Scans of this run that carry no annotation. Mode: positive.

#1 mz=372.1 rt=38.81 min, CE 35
Dominant:
355.0
Intermediate:
133.0 163.0 309.0 326.9 354.3
Minor:
177.0 208.9 210.1 239.4 353.2

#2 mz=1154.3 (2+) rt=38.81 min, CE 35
Dominant:
419.4 517.2 557.0 575.3 695.1 713.3 717.1 792.3 863.1 865.2 965.4 983.2 999.5 1001.0 1079.5 1135.1 1726.7
Intermediate:
393.3 433.0 535.2 737.3 845.2

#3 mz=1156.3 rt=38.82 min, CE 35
Dominant:
577.1 579.2 867.0 985.3 1003.1
Intermediate:
409.3 419.1 425.1 427.1 451.2 517.3 536.3 559.1 561.3 578.5 588.9 699.1 715.2 865.1 926.5 990.3 1136.9

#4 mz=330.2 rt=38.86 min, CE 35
Dominant:
121.9 191.1 209.1
Minor:
173.2

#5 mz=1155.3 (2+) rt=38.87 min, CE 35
Dominant:
576.8 579.1 832.2 866.9 985.3 1002.8 1137.3 1731.6
Intermediate:
425.1 451.0 535.0 587.6 676.1 698.2 741.0 822.3 848.3 864.2 868.1 1027.2 1441.9 1868.3

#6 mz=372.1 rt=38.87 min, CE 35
Dominant:
355.1
Intermediate:
133.1 162.9 309.2 327.1 354.4
Minor:
177.1 209.0 210.2 240.7 259.1 265.0 326.2 336.1 353.1

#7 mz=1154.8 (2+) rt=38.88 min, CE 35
Dominant:
448.5 518.0 553.9 575.0 576.3 577.1 578.1 710.9 712.5 713.4 780.1 830.5 842.1 844.1 845.4 865.2 866.2 985.5 986.4 1001.2 1001.9 1136.3

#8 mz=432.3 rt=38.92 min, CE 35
Dominant:
415.2

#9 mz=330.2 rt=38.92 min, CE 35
Dominant:
121.9 191.1 209.0
Minor:
173.1

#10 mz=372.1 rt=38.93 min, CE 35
Dominant:
354.8
Intermediate:
163.1 327.2
Minor:
177.1 210.0 285.3 309.0 353.6

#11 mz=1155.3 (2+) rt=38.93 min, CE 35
Dominant:
397.1 409.2 574.9 577.0 715.1 720.3 739.2 852.0 864.2 865.9 867.0 876.3 984.4 985.5 1000.4 1002.1 1003.1 1028.0 1136.3 1137.2
Intermediate:
782.3 799.9

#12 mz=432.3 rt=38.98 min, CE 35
Dominant:
415.2

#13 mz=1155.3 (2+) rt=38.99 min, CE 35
Dominant:
576.8 697.4 867.2 878.6 1728.8
Intermediate:
391.0 395.4 409.2 415.1 435.4 533.8 559.3 578.7 610.1 863.8 864.9 868.2 966.0 1078.9 1440.2 1441.9 1563.4

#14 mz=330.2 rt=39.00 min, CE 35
Dominant:
121.8 191.1 209.1
Minor:
274.0

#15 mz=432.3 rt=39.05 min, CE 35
Dominant:
415.2

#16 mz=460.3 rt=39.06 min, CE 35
Dominant:
415.2
Minor:
133.1 177.0 221.0 309.1 327.3

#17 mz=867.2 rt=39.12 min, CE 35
Dominant:
409.2 410.2 577.0 578.0 579.1 580.1 581.2 698.3 699.2 700.2 716.1 717.2
Intermediate:
289.1 411.2 427.1 428.1 518.3 560.1 590.1 701.3 743.1 850.3

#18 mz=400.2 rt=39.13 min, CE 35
Dominant:
250.9 295.0 382.8
Intermediate:
144.9 162.9 258.9 355.1 381.9
Minor:
115.0 195.1 220.9 240.8 268.1 346.5

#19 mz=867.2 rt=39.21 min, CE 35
Dominant:
409.1 410.2 577.2 578.1 579.1 580.0 581.1 698.2 699.2 716.2 717.1
Intermediate:
286.9 289.1 301.1 411.1 425.1 426.1 427.1 429.1 518.2 537.2 701.2

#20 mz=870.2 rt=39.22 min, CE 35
Dominant:
409.2 410.0 411.0 560.7 577.1 578.1 579.1 580.0 581.2 698.4 699.2 700.3 702.3 717.2 718.2 743.3 852.1
Intermediate:
291.0 425.1 452.0 519.2 582.1

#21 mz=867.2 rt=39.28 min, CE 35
Dominant:
409.1 577.2 578.1 579.0 580.1 581.1 698.4 699.3 716.1 717.3
Intermediate:
247.0 289.2 410.2 411.2 427.2 428.2 536.3 537.2 561.0 701.2 743.1 851.1

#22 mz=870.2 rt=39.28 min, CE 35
Dominant:
409.2 410.2 411.4 426.2 429.3 537.2 577.4 578.1 579.0 580.1 580.8 582.0 699.1 700.2 716.6 717.4 718.3 852.3
Intermediate:
290.3 427.4 428.3 723.4

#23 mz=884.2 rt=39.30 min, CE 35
Dominant:
410.2 466.7 677.0 722.0 723.2 731.7 754.0 786.2
Intermediate:
256.9 261.1 574.9

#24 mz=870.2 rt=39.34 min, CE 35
Dominant:
409.8 411.1 428.2 536.1 537.2 577.1 578.0 579.1 580.1 581.2 582.1 698.9 700.0 717.0 718.3 852.3
Intermediate:
288.1 290.2 427.2 701.2 702.2 723.3

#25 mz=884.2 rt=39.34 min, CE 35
Dominant:
414.5 419.2 488.1 524.4 596.2 608.2 625.7 667.4 678.4 679.5 686.2 688.8 713.0 732.3 824.4 853.5
Intermediate:
397.2 441.8 599.2 731.2 815.5 839.2

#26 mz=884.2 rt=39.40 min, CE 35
Dominant:
799.1 866.3 874.7
Intermediate:
289.2 291.2 575.4 596.2 713.1 718.1 731.4 732.5 746.6 754.6 755.2 865.3
Minor:
455.4

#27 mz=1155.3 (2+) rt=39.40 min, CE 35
Dominant:
451.2 559.0 577.2 579.2 695.2 804.4 849.1 866.0 868.1 877.0 984.1 986.3 989.3 1001.7 1136.2
Intermediate:
409.4 412.1 419.0 424.7 527.4 534.9 1118.1

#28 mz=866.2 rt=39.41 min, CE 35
Dominant:
271.1 287.2 299.1 308.9 397.0 425.1 515.3 558.9 575.0 579.1 588.2 601.3 696.2 697.2 714.3 750.4 829.3 847.3 848.5
Intermediate:
329.0 412.6 448.2

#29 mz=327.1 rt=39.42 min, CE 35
Dominant:
208.1 308.9
Intermediate:
147.0 165.0 182.0 250.9 270.2
Minor:
133.1 233.1 267.1 269.2 290.7

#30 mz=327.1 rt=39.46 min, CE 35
Dominant:
208.0 309.1
Intermediate:
147.0 165.0 182.1 251.0 269.1 270.2 308.4
Minor:
133.0 174.9 215.0

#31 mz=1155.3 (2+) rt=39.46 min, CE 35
Dominant:
523.0 531.6 577.1 668.6 696.2 714.3 865.5 985.1 986.2 1002.3 1136.4 1137.3
Intermediate:
424.8 439.7 455.3 575.1 579.7 659.2 697.1 847.1 983.1 1578.9

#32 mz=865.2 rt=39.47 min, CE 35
Dominant:
247.1 409.2 533.3 557.4 575.1 694.7 695.3 713.1 847.1
Intermediate:
286.8 395.3 427.2 437.2 465.2 561.1 577.0 585.2 618.8 664.5 677.3 721.3 829.2

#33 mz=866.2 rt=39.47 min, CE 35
Dominant:
291.3 436.8 575.3 695.1 696.0 830.1 847.0
Intermediate:
257.2 287.2 298.3 407.2 408.3 484.1 533.2 558.2 559.2 560.2 576.5 710.2 713.3 714.1 848.0

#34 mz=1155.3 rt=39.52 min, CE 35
Dominant:
409.0 453.1 537.1 559.3 576.9 577.8 589.2 695.3 698.5 712.9 714.3 715.2 804.2 864.1 865.1 866.9 877.5 990.2
Intermediate:
376.2 407.3 569.5 570.9

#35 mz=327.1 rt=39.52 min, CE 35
Dominant:
146.9 208.0 308.9
Intermediate:
164.9 181.9 250.9 270.2
Minor:
174.9 214.9 233.1 269.3 290.8

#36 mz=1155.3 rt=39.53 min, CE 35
Dominant:
559.1 577.1 867.3 877.0 1003.0
Intermediate:
409.1 425.0 509.3 535.4 579.1 696.2 697.2 713.5 739.6 742.2 859.3 865.3 974.0 985.0 986.8 1029.0 1030.2

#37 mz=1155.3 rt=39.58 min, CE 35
Dominant:
409.2 577.1 579.2 864.8 867.2 985.4
Intermediate:
356.1 407.2 452.9 517.3 576.1 621.1 691.6 698.3 715.2 805.1 817.4 865.6 877.4 987.3 1003.0 1029.1

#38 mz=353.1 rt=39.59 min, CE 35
Dominant:
335.3
Intermediate:
108.8 129.0 158.7 177.1 187.3 193.2 200.6 221.2 261.1 286.2 290.1 294.2 307.2 317.1 327.2 329.6
Minor:
136.9 159.4 275.5 308.2 325.2

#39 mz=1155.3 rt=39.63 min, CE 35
Dominant:
577.1 578.9 865.1 867.0
Intermediate:
397.2 407.1 409.2 451.0 535.2 559.2 695.2 697.0 713.0 714.3 741.0 805.2 985.2 987.0 1003.1 1029.0 1137.0
Minor:
699.2

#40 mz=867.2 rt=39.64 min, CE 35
Dominant:
409.1 410.2 427.1 536.2 577.1 578.0 579.1 580.1 581.1 698.3 699.2 716.2
Intermediate:
287.0 289.0 425.0 426.2 428.1 451.2 590.1 700.2 715.3 717.1

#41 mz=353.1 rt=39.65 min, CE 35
Dominant:
335.1
Intermediate:
109.1 120.8 159.0 160.9 178.9 207.2 215.1 233.1 237.1 263.3 283.3 292.2 293.0 309.0 318.1 321.1 324.7 325.3 336.4 353.2
Minor:
170.9

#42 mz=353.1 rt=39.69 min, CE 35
Dominant:
335.2
Intermediate:
113.0 114.0 158.9 184.1 225.4 308.4 309.3 311.3 318.1 321.2 336.4
Minor:
147.9 165.0 177.1 190.9 193.1 266.2 291.1 293.1 296.0 337.9

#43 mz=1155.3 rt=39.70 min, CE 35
Dominant:
577.3 578.1 579.2 868.2 986.3 1004.2
Intermediate:
409.0 426.9 546.0 580.3 589.2 664.5 677.3 678.3 695.1 829.0 850.3 866.3 876.2 878.3 970.5 1138.2

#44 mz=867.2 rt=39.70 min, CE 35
Dominant:
409.1 410.2 428.2 452.2 536.2 577.3 578.1 579.1 580.1 581.1 698.3 699.2 716.2 717.2
Intermediate:
289.0 301.2 408.3 426.1 427.2 560.4 590.3 700.2

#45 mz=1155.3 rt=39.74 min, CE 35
Dominant:
409.0 577.2 578.1 578.9 580.1 865.5 866.2 867.3 868.1 1004.0
Intermediate:
410.1 530.5 596.7 695.2 696.3 830.5 848.2 878.3 985.2 986.1 988.4 1010.2

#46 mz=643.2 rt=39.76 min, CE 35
Dominant:
291.1 335.5 473.3 625.2
Intermediate:
308.5 336.4 352.8 421.5 433.0 435.2 444.3 449.4 451.0 463.0 472.3 490.8 571.6 589.5 607.0 616.1 624.0 633.9

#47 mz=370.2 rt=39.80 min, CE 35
Dominant:
335.2 352.7
Intermediate:
176.9 352.1
Minor:
159.0 208.0 351.4

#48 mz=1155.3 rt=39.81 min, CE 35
Dominant:
409.1 577.1 578.0 579.3 580.3 865.9 867.9 986.2 1138.1
Intermediate:
368.2 410.3 434.3 518.2 558.9 697.6 698.3 699.5 806.3 834.0 848.1 866.8 877.5

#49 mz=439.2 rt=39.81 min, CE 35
Dominant:
127.0 144.9 258.9 306.8 333.0 393.1 421.2
Intermediate:
144.2 231.2 269.3 271.0 275.2 276.8 289.3 295.1 299.1 305.1 306.1 317.7 366.0 377.8 379.2

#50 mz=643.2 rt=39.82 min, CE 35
Dominant:
335.4 473.0 597.3 614.0 625.2
Intermediate:
213.9 291.1 308.2 311.1 318.5 336.6 457.3 463.4 495.3 511.9 517.0 518.5 523.4 606.7 610.6 626.4 632.1

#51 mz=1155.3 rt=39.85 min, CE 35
Dominant:
407.2 431.9 577.1 864.8 865.6 985.6 1003.3 1101.1 1119.0
Intermediate:
409.3 424.7 526.2 579.2 588.7 653.5 681.3 948.1 978.2 983.9 993.5 1002.5 1136.3

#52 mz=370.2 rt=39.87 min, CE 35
Dominant:
335.1 352.7
Intermediate:
177.0 207.9 351.5
Minor:
159.1 206.8 328.1

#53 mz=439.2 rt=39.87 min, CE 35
Dominant:
126.9 144.8 276.7 306.2 306.8 421.1
Intermediate:
142.9 215.1 223.0 235.1 258.9 271.1 278.3 286.9 295.1 318.3 332.7 365.6 392.9 393.8 422.3 430.3

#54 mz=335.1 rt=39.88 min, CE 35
Dominant:
159.1 201.1 215.0 299.2 317.1
Intermediate:
141.0 169.0 187.1 197.0 233.0 243.1
Minor:
96.9 102.9 112.9 170.9 177.0 219.1 289.2

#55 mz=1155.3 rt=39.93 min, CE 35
Dominant:
364.3 433.6 453.1 533.3 559.3 577.1 578.9 695.1 759.2 798.7 832.3 845.0 850.2 866.5 985.1 1002.4 1003.3
Intermediate:
347.1 699.1 825.3 984.3 985.8

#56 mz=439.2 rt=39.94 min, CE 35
Dominant:
144.8 276.8 306.7 392.8 421.3
Intermediate:
127.0 269.2 281.1 285.4 287.2 299.2 305.3 331.0 332.8 357.0 359.8 375.2 395.2 398.2 420.7 422.3 430.0

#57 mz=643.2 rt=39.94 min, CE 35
Dominant:
335.4 491.2 553.8 621.3 625.1
Intermediate:
185.9 291.2 308.3 353.0 365.9 389.0 410.4 451.1 463.3 472.2 473.3 495.4 497.0 528.2 547.0 606.9 607.6

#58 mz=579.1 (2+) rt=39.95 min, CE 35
Dominant:
291.2 409.1 427.1 561.2
Intermediate:
247.0 271.1 289.0 301.0 393.2 411.3 421.1 439.2 441.0 453.2 543.2 560.5
Minor:
259.1 287.1 303.2 410.3 435.2 502.5

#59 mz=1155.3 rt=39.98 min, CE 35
Dominant:
421.2 450.6 558.9 572.1 574.1 576.7 577.3 579.1 714.1 719.9 721.1 746.2 863.3 865.3 866.6 941.5 977.8 984.0 984.8 1003.2 1100.4 1137.3

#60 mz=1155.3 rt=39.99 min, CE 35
Dominant:
577.1 579.0 865.1 867.1 985.4 1003.1
Intermediate:
407.2 409.1 433.3 451.0 535.1 695.3 697.1 699.1 713.2 805.2 847.1 849.1 864.4 967.3 986.9 1136.8

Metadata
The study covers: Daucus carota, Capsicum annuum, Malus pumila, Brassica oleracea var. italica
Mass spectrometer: LTQ-FT (Thermo Fisher Scientific)
Sample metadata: organism: Malus pumila; isolate: KDRI2022_SE62_KP001; tissue: fruit
Study: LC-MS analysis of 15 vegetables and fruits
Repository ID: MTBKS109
